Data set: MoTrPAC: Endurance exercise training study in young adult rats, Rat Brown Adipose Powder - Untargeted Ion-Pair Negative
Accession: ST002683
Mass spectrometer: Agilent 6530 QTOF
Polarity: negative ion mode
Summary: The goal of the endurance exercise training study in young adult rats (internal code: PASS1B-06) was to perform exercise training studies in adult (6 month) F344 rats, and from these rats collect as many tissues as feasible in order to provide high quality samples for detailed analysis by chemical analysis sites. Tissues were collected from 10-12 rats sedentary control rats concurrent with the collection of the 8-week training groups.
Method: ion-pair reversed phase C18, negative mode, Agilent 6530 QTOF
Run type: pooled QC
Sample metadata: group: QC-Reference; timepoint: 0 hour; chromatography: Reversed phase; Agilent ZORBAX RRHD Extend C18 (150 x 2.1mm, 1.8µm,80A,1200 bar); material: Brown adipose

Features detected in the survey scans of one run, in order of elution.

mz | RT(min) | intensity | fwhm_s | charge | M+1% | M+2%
448.912 | 0.20 | 2.2e3 | 20 | - | - | -
362.292 | 0.25 | 2.0e3 | 10 | - | - | -
490.939 | 0.25 | 1.8e3 | 14 | - | - | -
408.983 | 0.28 | 1.9e3 | 17 | - | - | -
550.954 | 0.28 | 1.8e3 | 45 | - | - | -
458.971 | 0.30 | 2.3e3 | 9 | - | - | -
466.972 | 0.30 | 2.1e3 | 18 | - | - | -
560.955 | 0.30 | 1.9e3 | 28 | - | - | -
100.935 | 0.35 | 2.2e3 | 6 | - | - | -
119.036 | 0.36 | 3.7e3 | 7 | - | - | -
115.922 | 0.36 | 2.3e3 | 4 | - | - | -
155.072 | 0.36 | 2.0e3 | 9 | - | - | -
103.042 | 0.36 | 1.9e3 | 7 | - | - | -
311.206 | 0.41 | 2.0e3 | 8 | - | - | -
632.888 | 0.41 | 1.9e3 | 8 | - | - | -
545.005 | 0.48 | 2.5e3 | 13 | - | - | -
578.927 | 0.48 | 2.1e3 | 47 | - | - | -
716.921 | 0.51 | 1.8e3 | 15 | - | - | -
540.966 | 0.53 | 2.8e3 | 9 | - | - | -
656.950 | 0.55 | 2.4e3 | 15 | - | - | -
382.983 | 0.55 | 2.3e3 | 15 | - | - | -
530.910 | 0.56 | 2.0e3 | 33 | - | - | -
438.970 | 0.58 | 2.0e3 | 6 | - | - | -
384.966 | 0.58 | 1.8e3 | 24 | - | - | -
532.923 | 0.60 | 3.1e3 | 27 | - | - | -
634.886 | 0.60 | 2.9e3 | 50 | 1 | 40 | -
370.919 | 0.60 | 2.3e3 | 31 | - | - | -
270.942 | 0.61 | 2.5e3 | 32 | - | - | -
173.013 | 0.61 | 2.2e3 | 19 | - | - | -
636.896 | 0.63 | 2.1e3 | 6 | - | - | -
594.932 | 0.65 | 2.2e3 | 41 | - | - | -
560.953 | 0.73 | 1.8e3 | 16 | - | - | -
610.906 | 0.76 | 2.6e3 | 33 | 1 | 35 | -
618.920 | 0.76 | 2.3e3 | 30 | - | - | -
642.952 | 0.76 | 2.2e3 | 10 | - | - | -
716.930 | 0.76 | 1.9e3 | 15 | - | - | -
450.919 | 0.81 | 3.7e3 | 13 | - | - | -
470.886 | 0.81 | 1.8e3 | 18 | - | - | -
658.934 | 0.83 | 2.3e3 | 13 | - | - | -
438.967 | 0.85 | 2.0e3 | 18 | - | - | -
700.927 | 0.85 | 2.0e3 | 29 | - | - | -
117.929 | 0.85 | 1.8e3 | 29 | - | - | -
370.914 | 0.86 | 2.6e3 | 14 | - | - | -
358.965 | 0.86 | 2.3e3 | 21 | - | - | -
656.955 | 0.88 | 2.0e3 | 5 | - | - | -
524.970 | 0.90 | 1.9e3 | 24 | - | - | -
452.917 | 0.93 | 3.0e3 | 39 | - | - | -
652.907 | 0.93 | 2.0e3 | 6 | - | - | -
630.868 | 0.93 | 1.9e3 | 12 | - | - | -
632.953 | 0.95 | 1.8e3 | 11 | - | - | -
574.950 | 0.96 | 3.5e3 | 11 | - | - | -
1037.932 | 0.98 | 3.5e3 | 25 | - | - | -
890.977 | 1.01 | 7.6e3 | 4 | - | - | -
808.978 | 1.01 | 7.3e3 | 5 | - | - | -
956.997 | 1.01 | 5.9e3 | 5 | - | - | -
792.998 | 1.01 | 5.9e3 | 4 | - | - | -
613.023 | 1.01 | 5.7e3 | 3 | - | - | -
906.955 | 1.01 | 5.4e3 | 5 | - | - | -
695.021 | 1.01 | 5.0e3 | 5 | - | - | -
1154.966 | 1.01 | 4.6e3 | 4 | - | - | -
464.997 | 1.01 | 3.1e3 | 6 | - | - | -
716.981 | 1.03 | 7.0e3 | 7 | - | - | -
792.007 | 1.03 | 6.5e3 | 6 | - | - | -
1136.974 | 1.03 | 6.1e3 | 5 | - | - | -
579.052 | 1.03 | 5.9e3 | 12 | - | - | -
904.957 | 1.03 | 5.5e3 | 10 | - | - | -
822.953 | 1.03 | 5.4e3 | 13 | - | - | -
628.999 | 1.03 | 5.1e3 | 9 | - | - | -
1138.983 | 1.03 | 4.8e3 | 5 | - | - | -
464.003 | 1.03 | 4.6e3 | 7 | - | - | -
1191.487 | 1.03 | 4.5e3 | 8 | - | - | -
1013.965 | 1.03 | 4.1e3 | 6 | - | - | -
1142.493 | 1.03 | 3.6e3 | 5 | - | - | -
1067.986 | 1.05 | 6.8e3 | 9 | - | - | -
986.956 | 1.05 | 5.4e3 | 4 | - | - | -
658.949 | 1.05 | 2.9e3 | 4 | - | - | -
735.005 | 1.05 | 2.7e3 | 7 | - | - | -
981.077 | 1.06 | 3.4e3 | 6 | - | - | -
1034.476 | 1.08 | 7.3e3 | 7 | - | - | -
614.915 | 1.08 | 6.6e3 | 7 | - | - | -
735.077 | 1.08 | 6.5e3 | 8 | - | - | -
434.938 | 1.08 | 6.4e3 | 7 | - | - | -
817.078 | 1.08 | 6.3e3 | 8 | - | - | -
993.477 | 1.08 | 6.3e3 | 7 | - | - | -
935.999 | 1.08 | 5.7e3 | 9 | - | - | -
653.076 | 1.08 | 5.2e3 | 7 | - | - | -
915.049 | 1.08 | 4.5e3 | 7 | - | - | -
833.050 | 1.08 | 4.5e3 | 7 | - | - | -
944.489 | 1.08 | 4.3e3 | 7 | - | - | -
751.049 | 1.08 | 4.0e3 | 6 | - | - | -
801.105 | 1.08 | 3.6e3 | 8 | - | - | -
936.500 | 1.08 | 2.9e3 | 7 | - | - | -
733.998 | 1.10 | 7.6e3 | 10 | - | - | -
1026.488 | 1.10 | 7.4e3 | 7 | 2 | 90 | -
1067.490 | 1.10 | 7.1e3 | 7 | 1 | 61 | -
816.001 | 1.10 | 6.8e3 | 10 | - | - | -
571.074 | 1.10 | 6.1e3 | 7 | - | - | -
985.487 | 1.10 | 5.7e3 | 7 | 2 | 112 | -
637.102 | 1.10 | 5.4e3 | 7 | - | - | -
473.101 | 1.10 | 4.5e3 | 8 | - | - | -
719.104 | 1.10 | 4.2e3 | 7 | - | - | -
555.101 | 1.10 | 4.0e3 | 8 | - | - | -
997.051 | 1.10 | 3.8e3 | 6 | - | - | -
1148.913 | 1.10 | 3.5e3 | 7 | - | - | -
669.049 | 1.10 | 3.3e3 | 6 | - | - | -
1051.509 | 1.10 | 3.2e3 | 5 | - | - | -
1063.079 | 1.10 | 2.8e3 | 6 | - | - | -
1095.024 | 1.10 | 2.7e3 | 6 | - | - | -
145.096 | 1.10 | 2.1e3 | 5 | - | - | -
1180.958 | 1.11 | 5.2e3 | 9 | - | - | -
1061.999 | 1.14 | 5.6e3 | 10 | - | - | -
602.026 | 1.14 | 5.2e3 | 5 | - | - | -
1078.979 | 1.14 | 4.1e3 | 11 | - | - | -
1038.992 | 1.14 | 3.2e3 | 8 | - | - | -
1051.997 | 1.14 | 3.2e3 | 8 | - | - | -
381.005 | 1.16 | 5.4e3 | 6 | - | - | -
930.967 | 1.16 | 5.2e3 | 5 | - | - | -
824.969 | 1.16 | 4.8e3 | 4 | - | - | -
914.988 | 1.16 | 4.8e3 | 4 | - | - | -
1145.984 | 1.16 | 3.9e3 | 4 | - | - | -
169.048 | 1.18 | 5.3e3 | 6 | - | - | -
143.022 | 1.18 | 3.1e3 | 5 | - | - | -
116.928 | 1.19 | 7.2e3 | 4 | - | - | -
398.121 | 1.21 | 3.5e3 | 3 | - | - | -
573.220 | 1.23 | 5.6e3 | 4 | - | - | -
268.105 | 1.23 | 5.5e3 | 5 | - | - | -
284.099 | 1.23 | 5.3e3 | 6 | - | - | -
388.151 | 1.23 | 5.0e3 | 4 | - | - | -
292.060 | 1.23 | 4.8e3 | 4 | - | - | -
345.144 | 1.24 | 6.6e3 | 5 | - | - | -
471.152 | 1.24 | 5.9e3 | 4 | - | - | -
528.107 | 1.24 | 5.1e3 | 5 | - | - | -
150.080 | 1.24 | 4.8e3 | 7 | - | - | -
659.268 | 1.24 | 4.5e3 | 4 | - | - | -
895.315 | 1.24 | 4.4e3 | 4 | - | - | -
542.215 | 1.24 | 4.2e3 | 3 | - | - | -
1020.328 | 1.24 | 3.8e3 | 4 | - | - | -
660.157 | 1.24 | 3.1e3 | 4 | - | - | -
640.214 | 1.24 | 2.9e3 | 4 | - | - | -
785.194 | 1.24 | 2.9e3 | 5 | - | - | -
669.089 | 1.24 | 1.9e3 | 4 | - | - | -
589.094 | 1.26 | 7.6e3 | 5 | 1 | 26 | -
653.122 | 1.26 | 6.0e3 | 5 | 1 | 21 | -
771.063 | 1.26 | 5.8e3 | 4 | - | - | -
721.182 | 1.26 | 5.3e3 | 4 | - | - | -
846.196 | 1.26 | 5.1e3 | 3 | - | - | -
903.151 | 1.26 | 4.5e3 | 4 | - | - | -
778.135 | 1.26 | 4.2e3 | 5 | - | - | -
1140.266 | 1.26 | 4.1e3 | 4 | - | - | -
339.064 | 1.26 | 3.7e3 | 5 | - | - | -
365.115 | 1.26 | 3.3e3 | 6 | - | - | -
896.075 | 1.26 | 3.2e3 | 4 | - | - | -
375.154 | 1.26 | 3.1e3 | 6 | - | - | -
1153.177 | 1.26 | 2.4e3 | 4 | - | - | -
374.037 | 1.28 | 6.8e3 | 6 | - | - | -
616.130 | 1.28 | 6.8e3 | 4 | 1 | 20 | -
741.145 | 1.28 | 6.3e3 | 4 | - | - | -
839.123 | 1.28 | 6.1e3 | 4 | - | - | -
521.034 | 1.28 | 6.1e3 | 5 | - | - | -
964.137 | 1.28 | 4.7e3 | 4 | - | - | -
873.231 | 1.28 | 3.9e3 | 3 | - | - | -
991.172 | 1.28 | 3.7e3 | 4 | - | - | -
646.049 | 1.28 | 3.0e3 | 4 | - | - | -
81.956 | 1.28 | 2.9e3 | 5 | - | - | -
101.026 | 1.28 | 2.8e3 | 10 | - | - | -
432.130 | 1.28 | 2.7e3 | 5 | - | - | -
1123.259 | 1.28 | 2.7e3 | 4 | - | - | -
1021.091 | 1.28 | 2.3e3 | 4 | - | - | -
122.066 | 1.28 | 2.1e3 | 5 | - | - | -
1012.238 | 1.29 | 5.6e3 | 4 | - | - | -
108.014 | 1.29 | 5.1e3 | 7 | - | - | -
288.076 | 1.29 | 3.4e3 | 5 | - | - | -
364.093 | 1.29 | 3.0e3 | 6 | - | - | -
111.949 | 1.29 | 2.4e3 | 6 | - | - | -
777.118 | 1.29 | 2.0e3 | 4 | - | - | -
886.205 | 1.31 | 5.7e3 | 4 | - | - | -
127.052 | 1.31 | 4.4e3 | 8 | - | - | -
131.083 | 1.31 | 3.8e3 | 6 | - | - | -
380.092 | 1.31 | 3.5e3 | 4 | - | - | -
71.016 | 1.31 | 3.1e3 | 9 | - | - | -
286.062 | 1.31 | 3.1e3 | 6 | - | - | -
769.281 | 1.31 | 3.0e3 | 4 | - | - | -
527.089 | 1.31 | 2.6e3 | 4 | - | - | -
652.104 | 1.31 | 2.5e3 | 4 | - | - | -
354.153 | 1.31 | 2.0e3 | 4 | - | - | -
397.117 | 1.33 | 5.6e3 | 4 | - | - | -
427.128 | 1.33 | 5.3e3 | 5 | - | - | -
628.177 | 1.33 | 4.7e3 | 4 | - | - | -
1045.008 | 1.33 | 4.0e3 | 4 | - | - | -
161.046 | 1.33 | 3.2e3 | 13 | - | - | -
113.025 | 1.33 | 3.0e3 | 9 | - | - | -
669.204 | 1.33 | 2.2e3 | 4 | - | - | -
189.089 | 1.33 | 2.1e3 | 5 | - | - | -
466.125 | 1.34 | 7.0e3 | 8 | 1 | 23 | -
294.121 | 1.34 | 6.2e3 | 5 | - | - | -
277.060 | 1.34 | 5.3e3 | 4 | - | - | -
157.038 | 1.34 | 4.6e3 | 6 | - | - | -
119.036 | 1.34 | 3.1e3 | 13 | - | - | -
408.133 | 1.34 | 2.8e3 | 5 | - | - | -
634.231 | 1.34 | 2.4e3 | 4 | - | - | -
337.096 | 1.34 | 2.3e3 | 5 | - | - | -
790.231 | 1.34 | 2.1e3 | 4 | - | - | -
345.098 | 1.34 | 2.1e3 | 6 | - | - | -
665.215 | 1.36 | 5.5e3 | 5 | - | - | -
353.098 | 1.36 | 2.6e3 | 6 | - | - | -
503.163 | 1.36 | 2.0e3 | 6 | - | - | -
228.082 | 1.38 | 4.9e3 | 4 | - | - | -
401.131 | 1.38 | 3.9e3 | 4 | - | - | -
223.083 | 1.38 | 2.5e3 | 4 | - | - | -
163.062 | 1.38 | 2.1e3 | 4 | - | - | -
103.041 | 1.39 | 2.6e3 | 10 | - | - | -
280.141 | 1.41 | 6.2e3 | 4 | - | - | -
214.182 | 1.41 | 5.8e3 | 6 | - | - | -
506.144 | 1.41 | 4.4e3 | 7 | 1 | 34 | -
689.209 | 1.41 | 3.7e3 | 4 | - | - | -
425.146 | 1.41 | 3.4e3 | 4 | - | - | -
320.075 | 1.41 | 3.2e3 | 4 | - | - | -
608.210 | 1.41 | 2.3e3 | 4 | - | - | -
464.096 | 1.43 | 6.5e3 | 5 | - | - | -
359.157 | 1.43 | 6.4e3 | 4 | - | - | -
281.031 | 1.43 | 4.6e3 | 4 | - | - | -
243.080 | 1.43 | 4.3e3 | 7 | - | - | -
647.162 | 1.43 | 4.2e3 | 7 | - | - | -
669.144 | 1.43 | 4.1e3 | 5 | - | - | -
605.117 | 1.43 | 3.8e3 | 4 | - | - | -
406.150 | 1.43 | 3.6e3 | 7 | - | - | -
383.097 | 1.43 | 3.3e3 | 5 | - | - | -
129.020 | 1.43 | 3.3e3 | 7 | - | - | -
486.079 | 1.43 | 3.2e3 | 16 | - | - | -
336.135 | 1.43 | 3.0e3 | 9 | - | - | -
304.154 | 1.43 | 2.8e3 | 6 | - | - | -
788.182 | 1.43 | 2.8e3 | 4 | - | - | -
354.108 | 1.43 | 2.8e3 | 10 | - | - | -
405.080 | 1.43 | 2.6e3 | 16 | - | - | -
810.162 | 1.43 | 2.6e3 | 6 | - | - | -
284.089 | 1.43 | 2.5e3 | 9 | - | - | -
393.192 | 1.43 | 2.4e3 | 4 | - | - | -
852.209 | 1.43 | 2.1e3 | 5 | - | - | -
462.137 | 1.43 | 2.0e3 | 10 | - | - | -
973.163 | 1.43 | 1.9e3 | 6 | - | - | -
301.152 | 1.43 | 1.9e3 | 10 | - | - | -
832.144 | 1.43 | 1.8e3 | 6 | - | - | -
625.137 | 1.43 | 1.8e3 | 5 | - | - | -
243.062 | 1.44 | 5.1e3 | 7 | - | - | -
470.179 | 1.44 | 5.0e3 | 6 | - | - | -
349.092 | 1.44 | 4.8e3 | 8 | - | - | -
355.059 | 1.44 | 4.6e3 | 9 | - | - | -
431.094 | 1.44 | 4.4e3 | 8 | - | - | -
112.988 | 1.44 | 4.0e3 | 11 | - | - | -
99.009 | 1.44 | 3.8e3 | 8 | - | - | -
412.117 | 1.44 | 3.8e3 | 6 | - | - | -
388.177 | 1.44 | 3.8e3 | 5 | - | - | -
337.136 | 1.44 | 3.2e3 | 8 | - | - | -
442.073 | 1.44 | 2.9e3 | 10 | - | - | -
142.999 | 1.44 | 2.7e3 | 11 | - | - | -
437.063 | 1.44 | 2.6e3 | 13 | - | - | -
551.179 | 1.44 | 2.3e3 | 5 | - | - | -
289.070 | 1.44 | 2.3e3 | 6 | - | - | -
294.031 | 1.44 | 2.3e3 | 11 | - | - | -
513.096 | 1.44 | 2.2e3 | 7 | - | - | -
111.009 | 1.44 | 2.0e3 | 8 | - | - | -
475.197 | 1.44 | 2.0e3 | 6 | - | - | -
394.194 | 1.44 | 1.8e3 | 5 | - | - | -
331.118 | 1.46 | 7.5e3 | 8 | - | - | -
356.064 | 1.46 | 7.2e3 | 10 | 1 | 20 | -
173.010 | 1.46 | 6.2e3 | 9 | - | - | -
413.122 | 1.46 | 5.6e3 | 6 | - | - | -
260.149 | 1.46 | 5.6e3 | 7 | - | - | -
418.136 | 1.46 | 5.0e3 | 7 | - | - | -
361.078 | 1.46 | 4.8e3 | 11 | - | - | -
232.013 | 1.46 | 3.9e3 | 11 | - | - | -
203.093 | 1.46 | 3.4e3 | 8 | - | - | -
494.119 | 1.46 | 2.9e3 | 8 | - | - | -
488.152 | 1.46 | 2.8e3 | 7 | - | - | -
419.138 | 1.46 | 2.5e3 | 6 | - | - | -
343.162 | 1.46 | 2.4e3 | 7 | - | - | -
516.102 | 1.46 | 2.4e3 | 9 | - | - | -
436.109 | 1.46 | 2.3e3 | 9 | - | - | -
434.101 | 1.46 | 2.3e3 | 9 | - | - | -
518.112 | 1.46 | 2.2e3 | 10 | - | - | -
436.061 | 1.46 | 2.2e3 | 6 | - | - | -
458.040 | 1.46 | 2.2e3 | 8 | - | - | -
570.155 | 1.46 | 2.0e3 | 5 | - | - | -
292.033 | 1.48 | 5.6e3 | 11 | - | - | -
456.040 | 1.48 | 3.7e3 | 11 | - | - | -
377.041 | 1.48 | 3.2e3 | 11 | - | - | -
495.129 | 1.48 | 2.6e3 | 7 | - | - | -
362.080 | 1.48 | 2.5e3 | 11 | - | - | -
376.034 | 1.48 | 2.3e3 | 10 | - | - | -
982.993 | 1.48 | 2.0e3 | 37 | - | - | -
383.058 | 1.48 | 2.0e3 | 13 | - | - | -
595.099 | 1.48 | 1.8e3 | 9 | - | - | -
443.080 | 1.48 | 1.8e3 | 10 | - | - | -
459.044 | 1.49 | 2.9e3 | 12 | - | - | -
513.099 | 1.49 | 2.4e3 | 7 | - | - | -
538.043 | 1.49 | 2.3e3 | 8 | - | - | -
450.021 | 1.49 | 2.0e3 | 10 | - | - | -
374.036 | 1.51 | 4.7e3 | 13 | - | - | -
438.068 | 1.51 | 4.0e3 | 10 | - | - | -
313.010 | 1.51 | 2.3e3 | 11 | - | - | -
395.012 | 1.53 | 2.2e3 | 7 | - | - | -
477.017 | 1.54 | 2.3e3 | 13 | - | - | -
422.051 | 1.58 | 1.8e3 | 14 | - | - | -
222.015 | 1.59 | 7.2e3 | 14 | - | - | -
236.947 | 1.59 | 1.8e3 | 12 | - | - | -
605.114 | 1.61 | 2.4e3 | 10 | - | - | -
768.115 | 1.61 | 2.2e3 | 7 | - | - | -
790.097 | 1.61 | 1.9e3 | 8 | - | - | -
466.013 | 1.63 | 4.7e3 | 8 | - | - | -
281.031 | 1.63 | 4.6e3 | 9 | - | - | -
255.952 | 1.63 | 3.0e3 | 12 | - | - | -
383.097 | 1.63 | 2.5e3 | 6 | - | - | -
542.000 | 1.63 | 2.1e3 | 9 | - | - | -
239.937 | 1.63 | 2.0e3 | 7 | - | - | -
444.031 | 1.64 | 4.7e3 | 8 | - | - | -
378.999 | 1.64 | 3.1e3 | 9 | - | - | -
385.015 | 1.64 | 3.0e3 | 13 | - | - | -
477.973 | 1.64 | 2.9e3 | 12 | - | - | -
607.031 | 1.64 | 2.6e3 | 8 | - | - | -
406.997 | 1.64 | 1.8e3 | 7 | - | - | -
400.980 | 1.66 | 6.0e3 | 38 | - | - | -
337.956 | 1.66 | 4.2e3 | 13 | 1 | 17 | 56
422.965 | 1.66 | 4.1e3 | 6 | - | - | -
298.002 | 1.66 | 3.7e3 | 17 | - | - | -
459.998 | 1.66 | 2.1e3 | 10 | - | - | -
461.002 | 1.66 | 2.1e3 | 11 | - | - | -
413.941 | 1.66 | 2.1e3 | 11 | - | - | -
419.958 | 1.68 | 3.2e3 | 13 | - | - | -
495.945 | 1.68 | 2.8e3 | 15 | 1 | 46 | 52
577.947 | 1.68 | 2.7e3 | 12 | - | - | -
380.005 | 1.68 | 1.8e3 | 18 | - | - | -
401.986 | 1.69 | 6.9e3 | 12 | - | - | -
483.989 | 1.69 | 4.3e3 | 23 | - | - | -
559.973 | 1.69 | 2.8e3 | 33 | - | - | -
245.034 | 1.69 | 2.6e3 | 28 | - | - | -
395.969 | 1.69 | 2.4e3 | 10 | - | - | -
583.962 | 1.69 | 1.8e3 | 30 | - | - | -
243.062 | 1.71 | 2.8e3 | 6 | - | - | -
501.961 | 1.71 | 2.6e3 | 15 | - | - | -
235.979 | 1.71 | 2.1e3 | 41 | - | - | -
193.023 | 1.73 | 2.1e3 | 9 | - | - | -
269.009 | 1.73 | 2.0e3 | 9 | - | - | -
491.017 | 1.76 | 2.5e3 | 12 | - | - | -
497.035 | 1.76 | 2.0e3 | 8 | - | - | -
282.053 | 1.76 | 1.9e3 | 5 | - | - | -
481.991 | 1.78 | 4.0e3 | 25 | - | - | -
312.050 | 1.78 | 3.8e3 | 9 | - | - | -
565.991 | 1.78 | 3.3e3 | 23 | 1 | 51 | -
393.050 | 1.78 | 2.7e3 | 9 | - | - | -
328.107 | 1.78 | 2.5e3 | 6 | - | - | -
415.032 | 1.78 | 2.2e3 | 8 | - | - | -
476.057 | 1.79 | 3.0e3 | 10 | - | - | -
628.026 | 1.79 | 2.7e3 | 16 | - | - | -
573.019 | 1.79 | 2.4e3 | 9 | - | - | -
663.981 | 1.79 | 2.2e3 | 13 | - | - | -
287.962 | 1.79 | 2.1e3 | 6 | - | - | -
430.024 | 1.79 | 2.0e3 | 12 | - | - | -
721.978 | 1.79 | 1.9e3 | 23 | - | - | -
688.988 | 1.79 | 1.8e3 | 5 | - | - | -
477.066 | 1.81 | 5.3e3 | 7 | - | - | -
395.063 | 1.81 | 4.9e3 | 8 | - | - | -
394.053 | 1.81 | 4.3e3 | 8 | - | - | -
559.068 | 1.81 | 3.6e3 | 7 | 1 | 37 | -
495.037 | 1.81 | 3.2e3 | 8 | - | - | -
286.104 | 1.81 | 3.0e3 | 12 | - | - | -
653.025 | 1.81 | 2.9e3 | 5 | - | - | -
577.040 | 1.81 | 2.6e3 | 7 | - | - | -
263.985 | 1.81 | 2.5e3 | 9 | - | - | -
512.025 | 1.81 | 2.4e3 | 11 | - | - | -
483.082 | 1.81 | 2.4e3 | 6 | - | - | -
635.052 | 1.81 | 2.1e3 | 6 | - | - | -
413.034 | 1.81 | 2.0e3 | 5 | - | - | -
375.135 | 1.83 | 6.8e3 | 7 | - | - | -
406.009 | 1.83 | 6.4e3 | 10 | 1 | 17 | 44
488.012 | 1.83 | 5.7e3 | 10 | 1 | 28 | 58
563.997 | 1.83 | 5.2e3 | 10 | - | - | -
324.006 | 1.83 | 5.0e3 | 9 | - | - | -
552.042 | 1.83 | 4.6e3 | 10 | 1 | 55 | -
646.000 | 1.83 | 4.4e3 | 10 | 1 | 38 | 63
464.021 | 1.83 | 4.3e3 | 9 | - | - | -
326.001 | 1.83 | 4.2e3 | 21 | - | - | -
570.015 | 1.83 | 3.8e3 | 9 | 1 | 49 | 61
311.046 | 1.83 | 3.2e3 | 10 | - | - | -
401.080 | 1.83 | 2.7e3 | 7 | - | - | -
523.977 | 1.83 | 2.5e3 | 10 | 1 | 52 | 66
233.021 | 1.83 | 2.5e3 | 7 | - | - | -
581.980 | 1.83 | 2.2e3 | 9 | - | - | -
652.017 | 1.83 | 2.1e3 | 8 | - | - | -
659.042 | 1.83 | 1.8e3 | 8 | - | - | -
506.005 | 1.84 | 2.3e3 | 10 | - | - | -
605.983 | 1.84 | 2.2e3 | 11 | 1 | 57 | -
588.009 | 1.84 | 2.2e3 | 11 | - | - | -
485.005 | 1.84 | 2.1e3 | 9 | - | - | -
546.025 | 1.86 | 3.9e3 | 12 | - | - | -
206.009 | 1.86 | 2.4e3 | 20 | - | - | -
440.969 | 1.86 | 2.3e3 | 17 | - | - | -
599.963 | 1.86 | 2.3e3 | 11 | - | - | -
634.044 | 1.86 | 2.1e3 | 10 | - | - | -
494.938 | 1.88 | 2.3e3 | 19 | - | - | -
116.972 | 1.88 | 2.2e3 | 28 | - | - | -
